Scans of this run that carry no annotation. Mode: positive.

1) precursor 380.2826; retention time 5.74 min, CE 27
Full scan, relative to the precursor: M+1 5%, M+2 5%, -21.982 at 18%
| m/z | rel. int. |
|---|---|
| 89.0591 | 87 |
| 90.9759 | 30 |
| 107.9661 | 26 |
| 135.1159 | 22 |
| 145.9636 | 23 |
| 148.8238 | 27 |
| 148.8342 | 37 |
| 148.8457 | 40 |
| 148.8551 | 34 |
| 148.8672 | 29 |
| 170.8620 | 21 |
| 190.2095 | 21 |
| 195.1216 | 44 |
| 221.8715 | 24 |
| 266.1803 | 21 |
| 336.0913 | 22 |
| 372.6952 | 27 |
| 380.2812 | 100 |

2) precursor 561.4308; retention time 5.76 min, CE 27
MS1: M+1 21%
| m/z | rel. int. |
|---|---|
| 81.0694 | 32 |
| 109.1004 | 34 |
| 112.9643 | 24 |
| 119.0845 | 50 |
| 121.1003 | 61 |
| 147.1158 | 29 |
| 220.9328 | 81 |
| 236.9831 | 30 |
| 288.9196 | 100 |
| 408.2282 | 27 |
| 408.3074 | 33 |
| 440.7580 | 32 |
| 479.3360 | 32 |

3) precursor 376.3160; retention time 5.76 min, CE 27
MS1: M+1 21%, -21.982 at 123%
| m/z | rel. int. |
|---|---|
| 86.0957 | 3 |
| 376.3159 | 100 |

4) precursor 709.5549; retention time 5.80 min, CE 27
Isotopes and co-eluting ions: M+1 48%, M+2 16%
| m/z | rel. int. |
|---|---|
| 148.8199 | 3 |
| 148.8301 | 4 |
| 148.8411 | 7 |
| 148.8519 | 6 |
| 148.8723 | 4 |
| 154.8780 | 3 |
| 172.9491 | 4 |
| 202.9702 | 4 |
| 246.2941 | 3 |
| 251.1975 | 3 |
| 353.2638 | 100 |
| 379.2792 | 87 |
| 444.4442 | 3 |
| 479.0764 | 4 |

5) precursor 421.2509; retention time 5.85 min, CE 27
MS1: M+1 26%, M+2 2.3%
| m/z | rel. int. |
|---|---|
| 80.9473 | 3 |
| 90.9762 | 50 |
| 137.0177 | 1 |
| 158.9629 | 2 |
| 216.9213 | 2 |
| 301.2094 | 4 |
| 353.2637 | 100 |
| 375.2445 | 1 |

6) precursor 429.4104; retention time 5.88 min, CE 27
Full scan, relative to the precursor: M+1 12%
| m/z | rel. int. |
|---|---|
| 82.9576 | 1 |
| 85.0280 | 8 |
| 86.0313 | 1 |
| 88.0753 | 2 |
| 102.0908 | 1 |
| 178.0080 | 1 |
| 200.1996 | 33 |
| 201.2029 | 29 |
| 218.2102 | 1 |
| 219.2137 | 1 |
| 234.2501 | 1 |
| 255.2299 | 22 |
| 256.2334 | 32 |
| 344.6968 | 1 |
| 359.0255 | 1 |
| 397.9284 | 1 |
| 407.3830 | 1 |
| 409.9849 | 1 |
| 429.4099 | 100 |

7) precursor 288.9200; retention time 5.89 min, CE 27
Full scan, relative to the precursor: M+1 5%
| m/z | rel. int. |
|---|---|
| 90.9762 | 100 |
| 95.0849 | 3 |
| 100.9327 | 2 |
| 123.1164 | 2 |
| 149.1314 | 2 |
| 179.0668 | 2 |
| 204.1306 | 2 |
| 220.9328 | 7 |

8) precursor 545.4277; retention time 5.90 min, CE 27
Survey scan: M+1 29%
| m/z | rel. int. |
|---|---|
| 107.0869 | 56 |
| 129.9475 | 63 |
| 146.9806 | 100 |
| 155.0740 | 65 |
| 300.9930 | 52 |
| 331.0898 | 56 |
| 364.0450 | 56 |
| 486.2638 | 72 |

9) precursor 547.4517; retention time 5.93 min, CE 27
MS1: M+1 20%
| m/z | rel. int. |
|---|---|
| 95.0850 | 43 |
| 104.1063 | 100 |
| 105.0695 | 21 |
| 109.1004 | 24 |
| 112.1228 | 23 |
| 119.0848 | 38 |
| 121.1002 | 21 |
| 123.1164 | 25 |
| 146.9808 | 64 |
| 149.1309 | 28 |
| 188.0459 | 22 |
| 189.0148 | 26 |
| 216.9205 | 45 |
| 487.2743 | 28 |
| 488.2803 | 94 |

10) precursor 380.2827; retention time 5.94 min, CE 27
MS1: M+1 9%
| m/z | rel. int. |
|---|---|
| 81.0695 | 15 |
| 89.0594 | 32 |
| 95.0854 | 12 |
| 113.9277 | 9 |
| 116.0703 | 31 |
| 133.0854 | 19 |
| 195.1221 | 15 |
| 295.0558 | 8 |
| 363.3253 | 12 |
| 380.2839 | 100 |

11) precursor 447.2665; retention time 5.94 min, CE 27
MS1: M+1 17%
| m/z | rel. int. |
|---|---|
| 90.9762 | 25 |
| 91.0566 | 4 |
| 93.0536 | 1 |
| 106.9502 | 1 |
| 137.0173 | 1 |
| 149.0439 | 2 |
| 167.0544 | 2 |
| 207.1003 | 1 |
| 227.0381 | 1 |
| 295.7251 | 1 |
| 301.7432 | 1 |
| 312.6920 | 1 |
| 320.6561 | 1 |
| 327.2241 | 3 |
| 343.0141 | 3 |
| 359.0253 | 2 |
| 360.0260 | 2 |
| 361.0231 | 13 |
| 379.2792 | 100 |
| 401.2615 | 1 |

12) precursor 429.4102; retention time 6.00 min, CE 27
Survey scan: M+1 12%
| m/z | rel. int. |
|---|---|
| 85.0280 | 10 |
| 86.0310 | 2 |
| 88.0749 | 2 |
| 117.9207 | 1 |
| 157.8134 | 2 |
| 173.1727 | 2 |
| 200.1994 | 31 |
| 201.2030 | 23 |
| 219.2133 | 2 |
| 246.8652 | 1 |
| 255.2301 | 19 |
| 256.2335 | 35 |
| 258.7548 | 2 |
| 326.3181 | 2 |
| 338.3397 | 8 |
| 359.0253 | 3 |
| 370.2999 | 2 |
| 429.4096 | 100 |

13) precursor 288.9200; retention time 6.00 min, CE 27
| m/z | rel. int. |
|---|---|
| 84.9388 | 2 |
| 90.9762 | 100 |
| 95.0850 | 3 |
| 193.8475 | 2 |
| 220.9326 | 6 |
| 227.2003 | 2 |

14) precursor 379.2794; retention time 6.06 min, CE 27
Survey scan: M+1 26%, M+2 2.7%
| m/z | rel. int. |
|---|---|
| 81.0696 | 6 |
| 89.0594 | 7 |
| 134.1632 | 6 |
| 371.3383 | 6 |
| 379.2796 | 100 |

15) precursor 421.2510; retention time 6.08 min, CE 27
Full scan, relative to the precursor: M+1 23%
| m/z | rel. int. |
|---|---|
| 78.9231 | 1 |
| 80.9474 | 6 |
| 87.8807 | 1 |
| 90.9762 | 60 |
| 103.0795 | 1 |
| 137.0180 | 2 |
| 158.9631 | 6 |
| 216.9212 | 6 |
| 226.9498 | 3 |
| 282.8235 | 2 |
| 301.2096 | 4 |
| 313.9635 | 2 |
| 353.2638 | 100 |
| 353.2894 | 3 |
| 375.2461 | 2 |
| 376.3187 | 2 |
| 392.2367 | 1 |
| 407.3446 | 1 |

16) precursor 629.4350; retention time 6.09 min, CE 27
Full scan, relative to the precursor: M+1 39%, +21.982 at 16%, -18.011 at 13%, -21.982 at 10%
| m/z | rel. int. |
|---|---|
| 77.0894 | 1 |
| 77.8742 | 1 |
| 89.0593 | 8 |
| 93.9645 | 1 |
| 112.0495 | 1 |
| 129.1015 | 3 |
| 133.0851 | 9 |
| 134.0883 | 2 |
| 177.1103 | 2 |
| 201.0876 | 1 |
| 280.2340 | 2 |
| 317.2066 | 7 |
| 333.2016 | 6 |
| 335.2172 | 18 |
| 406.9747 | 1 |
| 416.2552 | 1 |
| 498.9281 | 1 |
| 529.3465 | 1 |
| 611.4278 | 2 |
| 629.4348 | 100 |

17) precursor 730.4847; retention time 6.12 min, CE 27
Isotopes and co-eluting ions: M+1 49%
| m/z | rel. int. |
|---|---|
| 149.0583 | 2 |
| 163.1106 | 2 |
| 184.0719 | 8 |
| 219.1728 | 4 |
| 323.1466 | 100 |
| 379.1806 | 2 |
| 379.2089 | 75 |
| 407.9275 | 2 |
| 415.1722 | 29 |
| 435.2715 | 4 |
| 471.1981 | 51 |
| 471.2349 | 14 |
| 486.0920 | 2 |
| 489.2085 | 14 |
| 527.2596 | 26 |
| 527.2982 | 13 |
| 545.2690 | 3 |
| 583.3219 | 24 |
| 583.3660 | 2 |
| 695.4471 | 3 |

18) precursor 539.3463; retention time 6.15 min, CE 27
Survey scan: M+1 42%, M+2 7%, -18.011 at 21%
| m/z | rel. int. |
|---|---|
| 104.1063 | 61 |
| 105.1096 | 28 |
| 130.0466 | 11 |
| 134.0186 | 13 |
| 184.0722 | 100 |
| 185.0756 | 28 |
| 316.0179 | 15 |
| 332.1727 | 15 |
| 367.4237 | 13 |
| 368.1130 | 14 |
| 479.3377 | 60 |
| 490.7690 | 13 |
| 521.3774 | 29 |
| 539.3454 | 67 |

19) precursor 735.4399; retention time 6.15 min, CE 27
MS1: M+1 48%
| m/z | rel. int. |
|---|---|
| 85.1059 | 1 |
| 98.0364 | 2 |
| 124.9011 | 2 |
| 308.7681 | 2 |
| 375.0544 | 2 |
| 379.2778 | 2 |
| 408.8148 | 2 |
| 409.8458 | 2 |
| 430.0283 | 2 |
| 598.8735 | 2 |
| 735.4391 | 100 |

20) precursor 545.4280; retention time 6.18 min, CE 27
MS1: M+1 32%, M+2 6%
| m/z | rel. int. |
|---|---|
| 87.7435 | 28 |
| 92.7778 | 31 |
| 119.0848 | 38 |
| 157.4064 | 23 |
| 168.6738 | 22 |
| 173.5017 | 100 |
| 219.3037 | 20 |
| 219.5029 | 26 |
| 272.9181 | 24 |
| 499.6602 | 25 |

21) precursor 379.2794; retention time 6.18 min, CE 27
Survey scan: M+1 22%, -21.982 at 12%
| m/z | rel. int. |
|---|---|
| 81.0693 | 11 |
| 134.8462 | 10 |
| 255.3131 | 11 |
| 303.0784 | 8 |
| 379.2795 | 100 |

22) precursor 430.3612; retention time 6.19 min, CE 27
| m/z | rel. int. |
|---|---|
| 88.0016 | 7 |
| 90.9762 | 61 |
| 158.9630 | 100 |
| 167.0534 | 7 |
| 172.9763 | 7 |
| 226.9497 | 53 |
| 254.0077 | 6 |
| 255.8055 | 6 |
| 256.2338 | 9 |
| 322.3137 | 8 |
| 339.3430 | 27 |

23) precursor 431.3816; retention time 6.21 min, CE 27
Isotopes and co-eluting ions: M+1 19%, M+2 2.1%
| m/z | rel. int. |
|---|---|
| 81.0693 | 14 |
| 83.0851 | 4 |
| 90.9762 | 63 |
| 95.0849 | 11 |
| 95.0883 | 4 |
| 97.1005 | 5 |
| 107.0850 | 9 |
| 109.1005 | 7 |
| 121.1000 | 5 |
| 131.0845 | 9 |
| 149.1314 | 4 |
| 158.9631 | 100 |
| 173.1312 | 6 |
| 175.1467 | 14 |
| 209.1529 | 4 |
| 226.9499 | 54 |
| 228.1938 | 10 |
| 406.2827 | 5 |
| 431.3786 | 7 |

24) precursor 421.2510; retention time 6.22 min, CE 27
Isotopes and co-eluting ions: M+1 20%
| m/z | rel. int. |
|---|---|
| 80.9474 | 17 |
| 90.9762 | 64 |
| 140.0334 | 4 |
| 158.9629 | 16 |
| 170.9464 | 4 |
| 216.9212 | 9 |
| 226.9507 | 5 |
| 231.9586 | 3 |
| 235.2042 | 4 |
| 270.7748 | 3 |
| 270.8679 | 4 |
| 300.1299 | 4 |
| 301.2087 | 4 |
| 322.7973 | 4 |
| 353.2637 | 100 |
| 376.3195 | 5 |
| 409.4317 | 3 |

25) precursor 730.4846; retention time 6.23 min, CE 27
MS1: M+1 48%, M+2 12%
| m/z | rel. int. |
|---|---|
| 79.0057 | 5 |
| 184.0719 | 19 |
| 216.1249 | 5 |
| 312.1505 | 5 |
| 323.1467 | 100 |
| 379.2087 | 71 |
| 409.1519 | 5 |
| 415.1713 | 28 |
| 431.5175 | 5 |
| 471.1984 | 50 |
| 471.2360 | 18 |
| 489.2096 | 14 |
| 527.2595 | 24 |
| 527.2977 | 15 |
| 583.3215 | 22 |

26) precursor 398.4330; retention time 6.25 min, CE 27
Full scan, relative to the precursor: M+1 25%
| m/z | rel. int. |
|---|---|
| 230.2460 | 1 |
| 398.4328 | 100 |

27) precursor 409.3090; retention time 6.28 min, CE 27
| m/z | rel. int. |
|---|---|
| 81.0179 | 2 |
| 84.0803 | 56 |
| 94.0257 | 1 |
| 100.0751 | 6 |
| 156.1373 | 3 |
| 250.1757 | 1 |
| 251.1791 | 2 |
| 298.3085 | 2 |
| 308.3287 | 6 |
| 336.3235 | 1 |
| 338.3391 | 3 |
| 340.3551 | 2 |
| 349.3552 | 100 |
| 367.3661 | 3 |
| 378.3701 | 5 |
| 380.3863 | 4 |
| 392.3688 | 1 |

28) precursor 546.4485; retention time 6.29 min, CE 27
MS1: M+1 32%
| m/z | rel. int. |
|---|---|
| 81.0694 | 35 |
| 95.0851 | 44 |
| 104.1064 | 47 |
| 105.0693 | 34 |
| 107.0849 | 45 |
| 109.1006 | 47 |
| 133.1003 | 50 |
| 135.1157 | 61 |
| 147.1159 | 37 |
| 161.1315 | 45 |
| 198.8945 | 31 |
| 207.1171 | 32 |
| 216.9213 | 51 |
| 221.1034 | 32 |
| 487.2766 | 100 |
| 488.3905 | 35 |
| 544.7031 | 39 |

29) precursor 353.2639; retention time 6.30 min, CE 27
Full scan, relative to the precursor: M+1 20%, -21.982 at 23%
| m/z | rel. int. |
|---|---|
| 80.9475 | 39 |
| 81.0695 | 11 |
| 90.9762 | 48 |
| 93.0693 | 8 |
| 95.0848 | 10 |
| 96.0046 | 7 |
| 109.1005 | 10 |
| 123.1158 | 9 |
| 135.1161 | 13 |
| 147.0794 | 18 |
| 158.9628 | 16 |
| 171.9266 | 7 |
| 181.0492 | 9 |
| 185.2257 | 9 |
| 200.8906 | 8 |
| 209.1160 | 56 |
| 217.0797 | 13 |
| 237.1104 | 95 |
| 293.1735 | 9 |
| 293.2105 | 9 |
| 306.0286 | 7 |
| 353.2642 | 100 |

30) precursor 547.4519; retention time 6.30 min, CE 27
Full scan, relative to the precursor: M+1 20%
| m/z | rel. int. |
|---|---|
| 109.1007 | 49 |
| 128.8325 | 42 |
| 149.1316 | 62 |
| 174.8941 | 44 |
| 216.9213 | 100 |
| 223.9727 | 53 |
| 265.9692 | 60 |
| 325.7615 | 53 |
| 341.1995 | 48 |
| 405.8588 | 47 |
| 457.5346 | 58 |
| 471.7278 | 47 |

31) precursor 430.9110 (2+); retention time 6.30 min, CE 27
| m/z | rel. int. |
|---|---|
| 76.5613 | 2 |
| 90.9762 | 35 |
| 111.0789 | 2 |
| 111.6900 | 1 |
| 112.6022 | 1 |
| 118.5641 | 2 |
| 120.9009 | 2 |
| 140.6304 | 2 |
| 156.2317 | 2 |
| 158.9630 | 71 |
| 173.4960 | 7 |
| 173.5054 | 4 |
| 224.7352 | 2 |
| 226.9498 | 100 |
| 240.0773 | 2 |
| 294.8773 | 2 |
| 307.9828 | 2 |
| 323.2234 | 2 |
| 339.3429 | 6 |
| 417.6763 | 2 |
| 695.8823 | 2 |
| 751.1677 | 2 |

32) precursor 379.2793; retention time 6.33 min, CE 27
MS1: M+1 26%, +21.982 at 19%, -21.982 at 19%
| m/z | rel. int. |
|---|---|
| 89.0589 | 21 |
| 121.9580 | 17 |
| 133.0849 | 19 |
| 315.3344 | 16 |
| 379.2798 | 100 |

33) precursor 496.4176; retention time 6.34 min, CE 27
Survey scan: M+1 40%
| m/z | rel. int. |
|---|---|
| 89.0592 | 95 |
| 98.0630 | 7 |
| 103.0384 | 7 |
| 131.0691 | 7 |
| 133.0851 | 100 |
| 148.8302 | 5 |
| 148.8417 | 15 |
| 148.8505 | 7 |
| 148.8627 | 8 |
| 148.8824 | 5 |
| 158.0665 | 6 |
| 177.1109 | 35 |
| 184.0718 | 48 |
| 193.8290 | 5 |
| 195.1206 | 9 |
| 239.1472 | 8 |
| 240.1297 | 5 |
| 283.1730 | 79 |

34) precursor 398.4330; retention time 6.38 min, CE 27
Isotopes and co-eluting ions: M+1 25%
| m/z | rel. int. |
|---|---|
| 230.2461 | 1 |
| 398.4327 | 100 |

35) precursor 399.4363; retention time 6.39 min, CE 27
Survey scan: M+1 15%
| m/z | rel. int. |
|---|---|
| 173.5028 | 2 |
| 399.4360 | 100 |

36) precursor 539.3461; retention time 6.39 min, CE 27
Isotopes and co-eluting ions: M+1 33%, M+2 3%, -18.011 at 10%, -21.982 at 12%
| m/z | rel. int. |
|---|---|
| 90.0362 | 1 |
| 91.0662 | 1 |
| 104.1062 | 1 |
| 184.0717 | 1 |
| 221.2644 | 1 |
| 406.8709 | 1 |
| 409.2837 | 2 |
| 521.3342 | 2 |
| 539.3451 | 100 |

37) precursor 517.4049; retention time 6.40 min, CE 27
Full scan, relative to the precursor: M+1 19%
| m/z | rel. int. |
|---|---|
| 81.0694 | 64 |
| 93.0692 | 30 |
| 95.0484 | 31 |
| 95.0850 | 69 |
| 105.0691 | 34 |
| 107.0848 | 52 |
| 109.1007 | 62 |
| 119.0847 | 39 |
| 121.1004 | 54 |
| 123.1160 | 30 |
| 133.1003 | 41 |
| 135.1158 | 35 |
| 147.1158 | 67 |
| 149.0733 | 51 |
| 149.1316 | 53 |
| 159.1157 | 44 |
| 160.1191 | 37 |
| 161.1315 | 41 |
| 189.1624 | 32 |
| 310.2716 | 100 |
| 387.3008 | 84 |
| 499.3526 | 86 |

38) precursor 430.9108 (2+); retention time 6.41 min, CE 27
| m/z | rel. int. |
|---|---|
| 81.0693 | 2 |
| 90.9761 | 33 |
| 105.7988 | 2 |
| 113.7571 | 1 |
| 120.0799 | 2 |
| 150.4322 | 2 |
| 153.0002 | 2 |
| 158.9629 | 77 |
| 164.1838 | 1 |
| 166.0853 | 3 |
| 173.4986 | 8 |
| 226.9498 | 100 |
| 265.1410 | 2 |
| 316.8654 | 2 |
| 322.3171 | 2 |
| 339.3422 | 8 |
| 361.0247 | 2 |
| 366.7165 | 2 |
| 501.9630 | 1 |
| 512.6790 | 2 |
| 573.8206 | 1 |
| 683.8214 | 1 |

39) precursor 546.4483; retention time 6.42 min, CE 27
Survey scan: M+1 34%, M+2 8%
| m/z | rel. int. |
|---|---|
| 95.0849 | 100 |
| 107.0847 | 68 |
| 109.1005 | 65 |
| 119.0848 | 63 |
| 121.1003 | 59 |
| 123.1159 | 60 |
| 133.1001 | 47 |
| 135.1162 | 65 |
| 145.1007 | 48 |
| 147.1155 | 63 |
| 149.1309 | 56 |
| 171.1152 | 45 |
| 173.1311 | 67 |
| 189.1621 | 47 |
| 199.9089 | 49 |
| 201.1618 | 46 |
| 216.9212 | 86 |
| 262.1945 | 46 |
| 320.3460 | 48 |
| 369.9745 | 49 |
| 406.1321 | 51 |
| 406.1961 | 50 |

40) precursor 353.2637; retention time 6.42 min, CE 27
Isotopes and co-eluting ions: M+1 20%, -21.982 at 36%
| m/z | rel. int. |
|---|---|
| 80.9474 | 58 |
| 81.0693 | 11 |
| 90.9762 | 50 |
| 93.0697 | 10 |
| 95.0848 | 32 |
| 107.0849 | 10 |
| 109.1004 | 16 |
| 147.0793 | 19 |
| 159.1156 | 12 |
| 163.0318 | 9 |
| 202.9525 | 9 |
| 209.1157 | 77 |
| 237.1104 | 100 |
| 293.2090 | 12 |
| 353.2634 | 75 |

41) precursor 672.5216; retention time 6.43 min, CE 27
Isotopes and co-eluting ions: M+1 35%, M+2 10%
| m/z | rel. int. |
|---|---|
| 76.0302 | 7 |
| 89.0592 | 81 |
| 133.0850 | 100 |
| 148.8186 | 11 |
| 148.8271 | 9 |
| 148.8388 | 15 |
| 148.8488 | 13 |
| 148.8591 | 9 |
| 154.8888 | 7 |
| 176.8332 | 7 |
| 177.1110 | 25 |
| 189.2028 | 6 |
| 281.8618 | 7 |
| 335.3522 | 7 |
| 398.0685 | 8 |
| 459.2773 | 18 |
| 481.0099 | 8 |
| 653.4812 | 8 |

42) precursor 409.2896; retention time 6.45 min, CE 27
| m/z | rel. int. |
|---|---|
| 81.0182 | 5 |
| 84.0804 | 51 |
| 90.9760 | 2 |
| 94.0258 | 2 |
| 100.0752 | 6 |
| 150.0882 | 1 |
| 156.1370 | 2 |
| 164.1031 | 2 |
| 178.1183 | 1 |
| 222.1768 | 2 |
| 250.1759 | 3 |
| 251.1794 | 5 |
| 298.3084 | 2 |
| 308.3287 | 5 |
| 336.3232 | 2 |
| 338.3387 | 2 |
| 340.3538 | 1 |
| 349.3553 | 90 |
| 367.3662 | 2 |
| 378.3714 | 6 |
| 380.3865 | 3 |
| 409.2896 | 100 |

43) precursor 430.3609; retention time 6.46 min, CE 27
| m/z | rel. int. |
|---|---|
| 90.9761 | 54 |
| 120.0800 | 31 |
| 120.8737 | 6 |
| 158.9630 | 100 |
| 166.0850 | 42 |
| 174.0838 | 6 |
| 226.9496 | 40 |
| 311.2931 | 7 |
| 322.3187 | 9 |
| 339.3428 | 33 |
| 346.3646 | 6 |

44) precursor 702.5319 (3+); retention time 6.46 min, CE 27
| m/z | rel. int. |
|---|---|
| 85.6245 | 9 |
| 87.0435 | 10 |
| 89.0593 | 74 |
| 109.1283 | 9 |
| 133.0852 | 100 |
| 144.2694 | 9 |
| 173.4989 | 47 |
| 177.1111 | 65 |
| 184.0722 | 14 |
| 218.3791 | 8 |
| 221.1374 | 10 |
| 226.9501 | 45 |
| 301.3327 | 9 |
| 313.2175 | 9 |
| 362.9240 | 27 |
| 503.3029 | 92 |
| 689.3151 | 10 |
| 702.5317 | 34 |
| 734.5796 | 10 |
| 789.6404 | 12 |
| 1332.4962 | 12 |
| 1338.9878 | 11 |

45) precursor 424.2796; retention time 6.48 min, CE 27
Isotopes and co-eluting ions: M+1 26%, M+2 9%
| m/z | rel. int. |
|---|---|
| 75.0996 | 14 |
| 89.0593 | 96 |
| 90.9763 | 57 |
| 95.0851 | 28 |
| 96.9921 | 64 |
| 107.0850 | 17 |
| 122.1114 | 15 |
| 123.1164 | 16 |
| 133.0847 | 75 |
| 149.1317 | 23 |
| 177.1114 | 25 |
| 220.9332 | 100 |
| 237.1470 | 29 |
| 239.1478 | 35 |
| 288.9201 | 25 |
| 367.9202 | 16 |
| 409.0458 | 16 |

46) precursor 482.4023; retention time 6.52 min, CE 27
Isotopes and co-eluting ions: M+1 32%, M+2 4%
| m/z | rel. int. |
|---|---|
| 89.0593 | 100 |
| 109.1222 | 5 |
| 133.0851 | 91 |
| 148.8175 | 6 |
| 148.8280 | 7 |
| 148.8378 | 12 |
| 148.8475 | 13 |
| 148.8594 | 8 |
| 148.8779 | 5 |
| 177.1107 | 28 |
| 178.8780 | 5 |
| 195.1212 | 8 |
| 220.9329 | 9 |
| 239.1472 | 7 |
| 278.8926 | 7 |
| 283.1730 | 57 |
| 288.9209 | 13 |
| 330.2156 | 6 |
| 392.7047 | 6 |
| 461.6888 | 6 |

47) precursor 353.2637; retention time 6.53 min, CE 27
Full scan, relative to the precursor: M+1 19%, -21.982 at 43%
| m/z | rel. int. |
|---|---|
| 80.9474 | 59 |
| 90.9762 | 79 |
| 95.0852 | 24 |
| 109.1006 | 18 |
| 123.1166 | 12 |
| 147.0800 | 33 |
| 158.9634 | 21 |
| 209.1160 | 86 |
| 237.1102 | 100 |
| 239.9793 | 14 |
| 340.3911 | 13 |
| 353.2645 | 55 |

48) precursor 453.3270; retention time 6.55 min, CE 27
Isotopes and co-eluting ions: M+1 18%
| m/z | rel. int. |
|---|---|
| 86.9199 | 2 |
| 89.0590 | 4 |
| 109.1454 | 2 |
| 126.0671 | 2 |
| 133.0848 | 4 |
| 142.1746 | 1 |
| 163.8837 | 2 |
| 239.1470 | 3 |
| 280.1252 | 2 |
| 297.1014 | 2 |
| 311.3880 | 1 |
| 365.2980 | 2 |
| 407.8233 | 2 |
| 453.3266 | 100 |

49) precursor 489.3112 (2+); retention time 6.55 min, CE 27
| m/z | rel. int. |
|---|---|
| 80.9474 | 23 |
| 89.0592 | 62 |
| 90.9760 | 19 |
| 102.0670 | 12 |
| 123.4212 | 8 |
| 133.0852 | 59 |
| 146.0926 | 9 |
| 158.9629 | 49 |
| 173.5000 | 91 |
| 177.1109 | 37 |
| 216.9213 | 100 |
| 226.9497 | 88 |
| 239.1959 | 8 |
| 375.6463 | 9 |
| 388.3146 | 9 |
| 405.6011 | 10 |
| 405.7086 | 8 |
| 454.8554 | 9 |
| 482.9171 | 8 |
| 483.9105 | 9 |
| 618.7927 | 10 |
| 744.1449 | 9 |

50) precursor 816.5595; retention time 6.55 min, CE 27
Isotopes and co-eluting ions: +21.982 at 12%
| m/z | rel. int. |
|---|---|
| 77.9920 | 2 |
| 95.9950 | 2 |
| 124.9989 | 3 |
| 148.8210 | 4 |
| 148.8304 | 4 |
| 148.8419 | 8 |
| 148.8518 | 5 |
| 148.8620 | 2 |
| 184.0721 | 100 |
| 185.0755 | 14 |
| 186.0760 | 4 |
| 188.9907 | 2 |
| 277.1735 | 3 |
| 495.2247 | 2 |
| 530.2776 | 3 |
| 568.6024 | 3 |
| 694.9464 | 2 |
| 750.6946 | 3 |

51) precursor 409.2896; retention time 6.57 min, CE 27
| m/z | rel. int. |
|---|---|
| 81.0181 | 6 |
| 84.0804 | 58 |
| 94.0257 | 2 |
| 100.0753 | 7 |
| 109.1002 | 1 |
| 142.1216 | 1 |
| 150.0880 | 1 |
| 156.1373 | 3 |
| 164.1034 | 1 |
| 207.1538 | 1 |
| 222.1776 | 1 |
| 250.1759 | 3 |
| 251.1794 | 5 |
| 263.7888 | 1 |
| 308.3288 | 6 |
| 336.3242 | 2 |
| 338.3400 | 2 |
| 349.3553 | 100 |
| 367.3657 | 2 |
| 378.3710 | 5 |
| 380.3873 | 5 |
| 409.2895 | 92 |

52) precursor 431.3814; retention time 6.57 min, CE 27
| m/z | rel. int. |
|---|---|
| 81.0694 | 4 |
| 90.9762 | 58 |
| 93.0693 | 4 |
| 95.0850 | 8 |
| 97.1007 | 4 |
| 109.1003 | 4 |
| 111.0797 | 4 |
| 120.0802 | 3 |
| 123.1159 | 3 |
| 158.9630 | 100 |
| 173.1310 | 3 |
| 175.1472 | 6 |
| 226.9500 | 50 |
| 228.1946 | 4 |
| 252.3170 | 3 |
| 294.3365 | 3 |
| 341.3027 | 6 |
| 407.1881 | 3 |
| 417.2456 | 3 |
| 418.0878 | 3 |

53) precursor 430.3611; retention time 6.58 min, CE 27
| m/z | rel. int. |
|---|---|
| 75.9505 | 6 |
| 90.9762 | 50 |
| 117.1141 | 7 |
| 120.0799 | 35 |
| 120.8816 | 7 |
| 143.9618 | 6 |
| 158.9630 | 100 |
| 166.0851 | 39 |
| 226.9502 | 70 |
| 322.3164 | 9 |
| 339.3419 | 30 |
| 406.8504 | 8 |

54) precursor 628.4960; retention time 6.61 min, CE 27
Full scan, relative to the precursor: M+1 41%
| m/z | rel. int. |
|---|---|
| 80.0071 | 6 |
| 89.0593 | 87 |
| 133.0852 | 100 |
| 156.9798 | 6 |
| 158.0663 | 7 |
| 177.1110 | 22 |
| 203.1439 | 6 |
| 206.8883 | 8 |
| 215.2622 | 6 |
| 220.9334 | 12 |
| 240.1512 | 6 |
| 288.9198 | 39 |
| 354.1648 | 7 |
| 380.1828 | 6 |
| 409.1623 | 6 |
| 413.3365 | 7 |
| 415.2516 | 19 |
| 426.9951 | 7 |

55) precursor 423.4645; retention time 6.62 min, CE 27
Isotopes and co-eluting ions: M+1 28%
| m/z | rel. int. |
|---|---|
| 81.0692 | 1 |
| 95.0848 | 1 |
| 107.0847 | 1 |
| 423.4644 | 100 |

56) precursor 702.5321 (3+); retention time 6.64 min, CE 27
| m/z | rel. int. |
|---|---|
| 87.0434 | 13 |
| 89.0593 | 65 |
| 114.8221 | 8 |
| 126.2694 | 9 |
| 133.0851 | 100 |
| 173.4976 | 34 |
| 177.1112 | 52 |
| 185.3881 | 8 |
| 206.4292 | 9 |
| 221.1365 | 16 |
| 226.9501 | 48 |
| 282.9523 | 10 |
| 362.9242 | 24 |
| 407.8825 | 11 |
| 407.9124 | 9 |
| 407.9407 | 11 |
| 430.9118 | 9 |
| 499.1726 | 9 |
| 503.3037 | 65 |
| 666.4803 | 10 |
| 702.5316 | 32 |
| 1426.8882 | 10 |

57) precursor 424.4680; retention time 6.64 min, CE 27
| m/z | rel. int. |
|---|---|
| 89.0591 | 2 |
| 90.9763 | 2 |
| 133.0849 | 1 |
| 149.1311 | 1 |
| 177.1105 | 1 |
| 220.9331 | 4 |
| 239.1472 | 1 |
| 288.9197 | 1 |
| 343.3132 | 1 |
| 406.8277 | 1 |
| 422.4519 | 1 |
| 424.4677 | 100 |

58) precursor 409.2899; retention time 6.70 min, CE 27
| m/z | rel. int. |
|---|---|
| 81.0179 | 2 |
| 84.0804 | 49 |
| 90.9760 | 4 |
| 100.0753 | 7 |
| 142.1211 | 2 |
| 156.1370 | 2 |
| 176.8710 | 1 |
| 195.1216 | 2 |
| 251.1793 | 3 |
| 298.3086 | 2 |
| 308.3290 | 4 |
| 336.3224 | 2 |
| 338.3411 | 2 |
| 340.3557 | 2 |
| 349.3553 | 100 |
| 365.7202 | 1 |
| 367.3652 | 2 |
| 378.3711 | 7 |
| 380.3854 | 4 |
| 392.3860 | 2 |
| 406.3988 | 2 |
| 409.2896 | 39 |

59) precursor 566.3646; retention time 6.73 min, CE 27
| m/z | rel. int. |
|---|---|
| 82.0619 | 2 |
| 82.9446 | 2 |
| 90.9762 | 3 |
| 96.8812 | 2 |
| 148.8230 | 2 |
| 148.8328 | 3 |
| 148.8432 | 4 |
| 148.8527 | 3 |
| 148.8632 | 2 |
| 157.0080 | 2 |
| 158.9627 | 4 |
| 163.9632 | 2 |
| 226.9500 | 32 |
| 232.2818 | 2 |
| 450.1176 | 2 |
| 476.9053 | 2 |
| 484.5032 | 2 |
| 493.1638 | 2 |
| 566.3643 | 100 |

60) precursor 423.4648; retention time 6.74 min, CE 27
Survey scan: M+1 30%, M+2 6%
| m/z | rel. int. |
|---|---|
| 89.0590 | 1 |
| 173.4990 | 1 |
| 423.4643 | 100 |

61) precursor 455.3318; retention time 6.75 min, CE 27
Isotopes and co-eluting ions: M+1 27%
| m/z | rel. int. |
|---|---|
| 455.2565 | 1 |
| 455.2711 | 1 |
| 455.3312 | 100 |
| 455.3910 | 1 |
| 455.4065 | 1 |

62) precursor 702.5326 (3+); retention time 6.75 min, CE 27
| m/z | rel. int. |
|---|---|
| 87.5413 | 10 |
| 89.0592 | 72 |
| 97.6508 | 12 |
| 105.6359 | 9 |
| 126.3838 | 10 |
| 133.0851 | 100 |
| 141.8412 | 9 |
| 153.9409 | 9 |
| 156.8564 | 12 |
| 173.4992 | 53 |
| 177.1106 | 53 |
| 221.1373 | 12 |
| 226.9497 | 62 |
| 294.9370 | 11 |
| 362.9232 | 26 |
| 407.7118 | 10 |
| 503.3019 | 86 |
| 672.5222 | 12 |
| 702.5324 | 31 |
| 1642.9697 | 12 |
| 1906.3602 | 11 |
| 1999.9543 | 12 |

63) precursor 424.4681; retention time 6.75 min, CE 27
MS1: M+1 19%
| m/z | rel. int. |
|---|---|
| 89.0590 | 2 |
| 89.0619 | 1 |
| 90.9760 | 2 |
| 133.0850 | 2 |
| 220.9330 | 4 |
| 239.1475 | 1 |
| 240.0433 | 1 |
| 286.1903 | 1 |
| 286.3263 | 1 |
| 288.9205 | 1 |
| 291.7570 | 1 |
| 407.8199 | 1 |
| 424.4679 | 100 |

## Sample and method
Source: Helicoverpa armigera
Acquired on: Thermo Fusion Tribrid Orbitrap
Sample: time: mid response (12-24 h); medium: artificial diet; treatment: artificial diet (control); method: positive mode; material: whole larvae; chromatography: Reversed phase; ACQUITY UPLC HSS T3 (100 x 2.1mm,1.8um)
Data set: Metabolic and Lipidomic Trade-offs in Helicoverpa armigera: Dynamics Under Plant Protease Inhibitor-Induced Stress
